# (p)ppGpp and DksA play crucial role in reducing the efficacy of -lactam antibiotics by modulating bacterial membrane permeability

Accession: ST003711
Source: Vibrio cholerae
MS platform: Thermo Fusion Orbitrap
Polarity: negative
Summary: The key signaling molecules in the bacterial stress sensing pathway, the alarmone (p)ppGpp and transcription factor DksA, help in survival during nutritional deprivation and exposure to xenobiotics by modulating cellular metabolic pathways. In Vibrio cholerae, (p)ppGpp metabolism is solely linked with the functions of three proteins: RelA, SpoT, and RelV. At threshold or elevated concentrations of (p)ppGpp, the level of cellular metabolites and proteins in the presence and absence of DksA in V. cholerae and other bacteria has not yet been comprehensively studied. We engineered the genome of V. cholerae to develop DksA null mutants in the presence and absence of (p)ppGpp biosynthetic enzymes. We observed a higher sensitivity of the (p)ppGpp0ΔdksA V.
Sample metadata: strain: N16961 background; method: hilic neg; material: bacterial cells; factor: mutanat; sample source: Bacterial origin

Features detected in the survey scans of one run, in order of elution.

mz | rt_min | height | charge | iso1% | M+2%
185.057 | 3.95 | 6.7e3 | - | - | -
507.581 | 3.95 | 6.6e3 | - | - | -
340.022 | 3.95 | 6.0e3 | - | - | -
242.221 | 3.95 | 5.2e3 | - | - | -
184.831 | 3.98 | 3.9e4 | - | - | -
302.066 | 3.98 | 2.8e4 | - | - | -
297.153 | 3.98 | 2.3e4 | - | - | -
389.291 | 3.98 | 2.3e4 | - | - | -
211.001 | 3.98 | 1.5e4 | - | - | -
108.021 | 3.98 | 8.4e3 | - | - | -
292.838 | 3.98 | 7.9e3 | - | - | -
158.939 | 3.98 | 7.7e3 | - | - | -
136.997 | 3.98 | 6.1e3 | - | - | -
416.847 | 3.98 | 5.3e3 | - | - | -
135.921 | 4.01 | 4.5e4 | - | - | -
147.030 | 4.01 | 2.0e4 | - | - | -
351.988 | 4.01 | 8.7e3 | - | - | -
634.419 | 4.01 | 8.0e3 | - | - | -
382.886 | 4.01 | 7.3e3 | - | - | -
372.214 | 4.01 | 7.3e3 | - | - | -
116.080 | 4.01 | 6.6e3 | - | - | -
282.809 | 4.01 | 6.2e3 | - | - | -
984.114 | 4.01 | 5.6e3 | - | - | -
243.082 | 4.04 | 4.5e4 | - | - | -
247.170 | 4.04 | 3.9e4 | - | - | -
410.624 | 4.04 | 1.8e4 | - | - | -
329.153 | 4.04 | 1.4e4 | - | - | -
250.973 | 4.04 | 9.4e3 | - | - | -
246.074 | 4.04 | 8.6e3 | - | - | -
388.658 | 4.04 | 7.9e3 | - | - | -
303.103 | 4.04 | 5.5e3 | - | - | -
493.605 | 4.04 | 4.8e3 | - | - | -
271.052 | 4.04 | 4.8e3 | - | - | -
144.111 | 4.07 | 5.9e4 | - | - | -
93.046 | 4.07 | 5.6e4 | - | - | -
327.095 | 4.07 | 4.5e4 | - | - | -
260.761 | 4.07 | 4.3e4 | - | - | -
182.834 | 4.07 | 3.7e4 | - | - | -
240.793 | 4.07 | 2.3e4 | - | - | -
259.816 | 4.07 | 1.7e4 | - | - | -
257.151 | 4.07 | 1.3e4 | - | - | -
359.716 | 4.07 | 1.2e4 | - | - | -
358.199 | 4.07 | 1.2e4 | - | - | -
300.749 | 4.07 | 1.1e4 | - | - | -
357.719 | 4.07 | 9.8e3 | - | - | -
106.041 | 4.07 | 9.8e3 | - | - | -
285.783 | 4.07 | 9.4e3 | - | - | -
300.869 | 4.07 | 8.9e3 | - | - | -
173.012 | 4.07 | 8.9e3 | - | - | -
391.021 | 4.07 | 8.6e3 | - | - | -
970.137 | 4.07 | 7.9e3 | - | - | -
499.853 | 4.07 | 7.3e3 | - | - | -
95.025 | 4.07 | 6.0e3 | - | - | -
374.682 | 4.07 | 5.8e3 | - | - | -
114.934 | 4.07 | 5.7e3 | - | - | -
406.949 | 4.07 | 5.5e3 | - | - | -
236.971 | 4.07 | 4.9e3 | - | - | -
183.103 | 4.07 | 4.7e3 | - | - | -
334.694 | 4.10 | 5.9e4 | - | - | -
256.767 | 4.10 | 5.5e4 | - | - | -
330.700 | 4.10 | 4.3e4 | - | - | -
408.627 | 4.10 | 3.0e4 | - | - | -
121.944 | 4.10 | 1.3e4 | - | - | -
222.968 | 4.10 | 1.1e4 | - | - | -
117.929 | 4.10 | 1.1e4 | - | - | -
177.092 | 4.10 | 1.0e4 | - | - | -
96.009 | 4.10 | 9.7e3 | - | - | -
305.074 | 4.10 | 9.4e3 | - | - | -
612.454 | 4.10 | 9.1e3 | - | - | -
618.445 | 4.10 | 8.7e3 | - | - | -
560.487 | 4.10 | 8.7e3 | - | - | -
377.136 | 4.10 | 8.1e3 | - | - | -
278.822 | 4.10 | 7.9e3 | - | - | -
314.731 | 4.10 | 7.9e3 | - | - | -
694.375 | 4.10 | 7.7e3 | - | - | -
470.580 | 4.10 | 7.6e3 | - | - | -
972.135 | 4.10 | 6.8e3 | - | - | -
600.474 | 4.10 | 6.4e3 | - | - | -
393.119 | 4.10 | 6.2e3 | - | - | -
390.295 | 4.10 | 6.2e3 | - | - | -
651.713 | 4.10 | 5.8e3 | - | - | -
376.679 | 4.10 | 5.5e3 | - | - | -
85.999 | 4.10 | 5.2e3 | - | - | -
141.056 | 4.10 | 4.8e3 | - | - | -
269.055 | 4.13 | 1.4e4 | - | - | -
312.172 | 4.13 | 1.2e4 | - | - | -
187.038 | 4.13 | 1.1e4 | - | - | -
429.915 | 4.13 | 9.3e3 | - | - | -
266.796 | 4.13 | 9.1e3 | - | - | -
628.427 | 4.13 | 8.2e3 | - | - | -
338.689 | 4.13 | 7.7e3 | - | - | -
104.954 | 4.13 | 7.4e3 | - | - | -
710.349 | 4.13 | 7.2e3 | - | - | -
583.511 | 4.13 | 4.9e3 | - | - | -
293.176 | 4.16 | 4.9e4 | - | - | -
425.920 | 4.16 | 2.0e4 | - | - | -
151.061 | 4.16 | 1.6e4 | - | - | -
199.072 | 4.16 | 1.3e4 | - | - | -
704.357 | 4.16 | 1.3e4 | - | - | -
672.410 | 4.16 | 1.1e4 | - | - | -
